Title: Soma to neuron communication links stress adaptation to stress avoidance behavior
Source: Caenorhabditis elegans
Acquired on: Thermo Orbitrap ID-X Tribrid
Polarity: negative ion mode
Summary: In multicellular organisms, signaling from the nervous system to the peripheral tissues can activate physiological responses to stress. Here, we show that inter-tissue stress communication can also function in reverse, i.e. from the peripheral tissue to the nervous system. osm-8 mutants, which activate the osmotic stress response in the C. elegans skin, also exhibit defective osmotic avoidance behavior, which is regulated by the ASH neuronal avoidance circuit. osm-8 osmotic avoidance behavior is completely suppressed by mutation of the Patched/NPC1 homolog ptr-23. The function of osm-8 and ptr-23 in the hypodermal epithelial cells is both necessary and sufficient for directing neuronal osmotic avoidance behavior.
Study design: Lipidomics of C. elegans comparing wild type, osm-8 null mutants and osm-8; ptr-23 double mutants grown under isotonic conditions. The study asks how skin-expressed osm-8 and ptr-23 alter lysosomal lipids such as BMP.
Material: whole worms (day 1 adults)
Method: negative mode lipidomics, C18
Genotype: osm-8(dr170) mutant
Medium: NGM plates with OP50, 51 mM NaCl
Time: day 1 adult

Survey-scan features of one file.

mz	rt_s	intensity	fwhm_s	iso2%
889.562	264	3.5e4	11	-
459.242	266	8.0e4	6	-
667.282	266	6.5e4	8	-
477.197	266	4.5e4	17	-
511.364	266	4.1e4	11	-
257.066	266	3.7e4	20	-
432.333	268	7.3e4	6	-
784.475	268	6.8e4	23	-
623.489	268	3.8e4	8	-
894.549	269	7.7e4	27	-
255.224	269	6.7e4	20	-
485.239	269	5.7e4	47	-
942.569	269	4.7e4	37	-
589.323	269	4.4e4	21	-
439.306	269	3.9e4	15	-
513.343	269	3.8e4	36	-
397.259	269	3.6e4	27	-
387.251	271	1.7e5	8	-
493.248	271	1.4e5	8	-
409.368	271	8.0e4	52	-
433.226	271	6.9e4	6	-
447.187	271	6.8e4	62	-
483.332	271	5.1e4	21	-
413.254	271	4.8e4	33	-
393.176	271	4.1e4	21	-
408.151	271	3.6e4	12	-
367.227	272	2.2e5	9	-
465.198	272	1.2e5	9	-
798.492	272	4.9e4	20	-
561.255	272	4.5e4	11	-
796.476	272	4.0e4	20	-
548.333	274	1.9e5	8	-
293.070	274	9.9e4	6	-
694.429	274	7.8e4	8	-
385.150	274	5.5e4	58	-
433.171	274	4.6e4	18	-
861.568	274	4.3e4	17	-
551.307	274	4.2e4	15	-
399.311	274	3.8e4	17	-
369.228	274	3.7e4	11	-
448.227	274	3.4e4	15	-
494.325	275	2.1e5	8	-
499.364	275	7.2e4	14	-
844.533	275	4.9e4	27	-
914.574	275	4.7e4	11	-
323.150	275	4.2e4	12	-
609.473	275	3.9e4	11	-
253.181	275	3.8e4	20	-
341.123	277	5.6e4	44	-
832.534	277	5.5e4	21	-
607.473	277	5.0e4	6	-
311.113	277	4.9e4	65	-
498.424	277	4.8e4	17	-
403.306	277	4.6e4	14	-
549.255	277	3.9e4	21	-
298.283	277	3.8e4	12	-
876.560	278	8.7e4	14	-
928.554	278	8.0e4	68	-
523.473	278	6.6e4	20	-
830.518	278	5.3e4	33	-
491.213	278	4.4e4	33	-
577.233	280	1.7e5	8	-
870.549	280	6.8e4	32	-
643.155	280	6.0e4	24	-
358.195	280	4.7e4	8	-
583.385	280	4.5e4	17	-
388.205	280	4.2e4	40	-
313.078	281	2.2e5	8	-
515.126	281	1.2e5	8	-
297.047	281	8.7e4	6	-
860.564	281	7.9e4	11	-
418.325	281	6.2e4	21	-
575.307	281	5.8e4	85	-
507.281	281	4.4e4	32	-
425.290	281	4.3e4	12	-
535.239	281	4.3e4	26	-
302.132	281	4.2e4	21	-
293.248	283	2.1e5	9	-
471.332	284	6.7e4	12	-
929.502	284	6.6e4	6	-
455.265	284	3.9e4	15	-
435.151	286	1.2e5	21	-
742.443	286	9.8e4	6	-
774.491	286	5.2e4	9	-
515.322	286	3.6e4	8	-
424.387	289	1.6e5	29	-
874.580	289	1.0e5	8	-
355.176	290	2.2e5	9	-
259.082	290	1.9e5	9	-
429.213	290	1.8e5	29	-
341.233	290	1.5e5	15	-
443.265	290	1.4e5	11	-
477.270	290	1.4e5	11	-
281.139	290	1.3e5	14	-
373.150	290	1.2e5	15	-
325.165	290	1.2e5	18	-
491.286	290	1.2e5	12	-
443.192	290	1.2e5	9	-
447.260	290	1.1e5	11	-
435.314	290	1.1e5	12	-
